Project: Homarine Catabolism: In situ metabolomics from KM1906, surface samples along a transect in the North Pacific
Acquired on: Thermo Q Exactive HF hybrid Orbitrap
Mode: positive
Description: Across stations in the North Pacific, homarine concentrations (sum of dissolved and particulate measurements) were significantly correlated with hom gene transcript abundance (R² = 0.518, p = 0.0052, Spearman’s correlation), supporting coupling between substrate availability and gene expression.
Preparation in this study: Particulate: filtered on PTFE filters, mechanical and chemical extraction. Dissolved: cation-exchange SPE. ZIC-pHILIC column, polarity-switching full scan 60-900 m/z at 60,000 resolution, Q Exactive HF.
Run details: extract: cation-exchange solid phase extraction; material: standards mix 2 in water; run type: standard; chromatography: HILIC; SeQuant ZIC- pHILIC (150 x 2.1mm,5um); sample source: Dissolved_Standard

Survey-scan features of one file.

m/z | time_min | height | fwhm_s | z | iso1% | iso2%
123.965 | 4.85 | 2.4e4 | 9 | - | - | -
197.154 | 4.88 | 2.6e4 | 5 | - | - | -
150.113 | 4.91 | 2.6e4 | 47 | - | - | -
183.010 | 4.92 | 2.6e4 | 16 | - | - | -
182.118 | 4.92 | 2.6e4 | 19 | - | - | -
128.954 | 4.96 | 5.5e4 | 33 | - | - | -
302.306 | 4.96 | 2.9e4 | 43 | - | - | -
229.073 | 4.96 | 2.8e4 | 53 | - | - | -
188.948 | 4.96 | 2.7e4 | 38 | - | - | -
210.029 | 4.96 | 2.6e4 | 35 | - | - | -
354.052 | 4.97 | 2.7e4 | 31 | - | - | -
394.353 | 4.97 | 2.4e4 | 22 | - | - | -
355.369 | 4.97 | 2.4e4 | 39 | - | - | -
318.300 | 4.99 | 2.6e4 | 17 | - | - | -
143.107 | 4.99 | 2.6e4 | 11 | - | - | -
294.952 | 5.02 | 2.6e4 | 21 | - | - | -
191.111 | 5.03 | 2.5e4 | 26 | - | - | -
400.992 | 5.05 | 2.8e4 | 39 | - | - | -
171.065 | 5.08 | 6.0e4 | 45 | - | - | -
111.081 | 5.14 | 2.4e4 | 43 | - | - | -
208.935 | 5.15 | 4.7e4 | 51 | - | - | -
107.061 | 5.15 | 4.4e4 | 12 | - | - | -
110.072 | 5.15 | 4.1e4 | 41 | - | - | -
86.097 | 5.15 | 3.8e4 | 21 | - | - | -
369.135 | 5.15 | 3.0e4 | 26 | - | - | -
384.979 | 5.15 | 2.6e4 | 29 | - | - | -
324.077 | 5.17 | 8.7e4 | 113 | - | - | -
96.056 | 5.17 | 6.0e4 | 21 | - | - | -
85.052 | 5.17 | 4.8e4 | 12 | - | - | -
84.081 | 5.17 | 3.4e4 | 95 | - | - | -
60.058 | 5.20 | 3.0e4 | 20 | - | - | -
70.041 | 5.20 | 2.9e4 | 8 | - | - | -
190.958 | 5.22 | 2.5e4 | 25 | - | - | -
120.081 | 5.22 | 2.4e4 | 36 | - | - | -
166.966 | 5.23 | 2.7e4 | 36 | - | - | -
138.066 | 5.25 | 2.7e4 | 17 | - | - | -
316.088 | 5.26 | 1.1e5 | 35 | - | - | -
336.074 | 5.26 | 4.4e4 | 33 | - | - | -
124.112 | 5.26 | 2.7e4 | 14 | - | - | -
297.243 | 5.26 | 2.4e4 | 24 | - | - | -
158.118 | 5.28 | 2.6e4 | 39 | - | - | -
110.061 | 5.29 | 2.8e4 | 31 | - | - | -
482.406 | 5.29 | 2.5e4 | 32 | - | - | -
439.102 | 5.31 | 9.4e4 | 73 | - | - | -
136.076 | 5.31 | 2.7e4 | 23 | - | - | -
186.076 | 5.32 | 9.7e4 | 7 | - | - | -
163.062 | 5.32 | 6.1e4 | 24 | - | - | -
186.186 | 5.32 | 2.8e4 | 7 | - | - | -
222.950 | 5.32 | 2.8e4 | 26 | - | - | -
72.045 | 5.32 | 2.7e4 | 24 | - | - | -
112.087 | 5.32 | 2.6e4 | 36 | - | - | -
428.276 | 5.32 | 2.4e4 | 17 | - | - | -
108.045 | 5.34 | 1.6e5 | 16 | - | - | -
454.373 | 5.34 | 3.5e4 | 11 | - | - | -
139.050 | 5.35 | 3.0e4 | 35 | - | - | -
337.330 | 5.35 | 2.9e4 | 7 | - | - | -
420.333 | 5.35 | 2.9e4 | 38 | - | - | -
150.066 | 5.38 | 3.2e4 | 6 | - | - | -
205.086 | 5.38 | 3.1e4 | 16 | - | - | -
148.112 | 5.38 | 2.9e4 | 55 | - | - | -
109.076 | 5.38 | 2.7e4 | 51 | - | - | -
91.051 | 5.38 | 2.7e4 | 40 | - | - | -
275.278 | 5.38 | 2.6e4 | 18 | - | - | -
183.102 | 5.38 | 2.6e4 | 28 | - | - | -
98.985 | 5.40 | 6.0e4 | 256 | - | - | -
354.051 | 5.40 | 3.5e4 | 5 | - | - | -
230.917 | 5.40 | 3.3e4 | 28 | - | - | -
709.516 | 5.40 | 3.3e4 | 36 | - | - | -
536.166 | 5.40 | 3.0e4 | 41 | - | - | -
197.154 | 5.40 | 2.7e4 | 28 | - | - | -
168.985 | 5.40 | 2.6e4 | 19 | - | - | -
145.979 | 5.40 | 2.6e4 | 46 | - | - | -
242.223 | 5.40 | 2.4e4 | 10 | - | - | -
60.065 | 5.43 | 1.1e5 | 49 | - | - | -
239.149 | 5.43 | 3.1e4 | 49 | - | - | -
154.086 | 5.43 | 3.0e4 | 32 | - | - | -
304.248 | 5.43 | 2.7e4 | 45 | - | - | -
167.987 | 5.43 | 2.5e4 | 9 | - | - | -
181.122 | 5.43 | 2.4e4 | 33 | - | - | -
421.105 | 5.44 | 3.8e4 | 11 | - | - | -
256.227 | 5.44 | 3.0e4 | 20 | - | - | -
244.264 | 5.46 | 4.1e4 | 91 | - | - | -
106.053 | 5.46 | 3.6e4 | 126 | - | - | -
141.066 | 5.46 | 2.7e4 | 16 | - | - | -
230.140 | 5.47 | 1.0e5 | 164 | - | - | -
140.144 | 5.47 | 7.0e4 | 118 | - | - | -
125.702 | 5.47 | 3.1e4 | 15 | - | - | -
160.023 | 5.47 | 2.5e4 | 14 | - | - | -
85.077 | 5.49 | 1.6e5 | 4 | - | - | -
101.071 | 5.49 | 1.1e5 | 5 | - | - | -
273.254 | 5.49 | 7.7e4 | 223 | - | - | -
273.127 | 5.49 | 5.8e4 | 58 | - | - | -
258.207 | 5.49 | 3.9e4 | 11 | - | - | -
127.087 | 5.49 | 3.9e4 | 31 | - | - | -
356.280 | 5.49 | 3.8e4 | 33 | - | - | -
286.238 | 5.49 | 3.4e4 | 7 | - | - | -
437.375 | 5.49 | 2.8e4 | 31 | - | - | -
104.037 | 5.49 | 2.7e4 | 7 | - | - | -
219.048 | 5.49 | 2.7e4 | 50 | - | - | -
359.205 | 5.49 | 2.6e4 | 41 | - | - | -
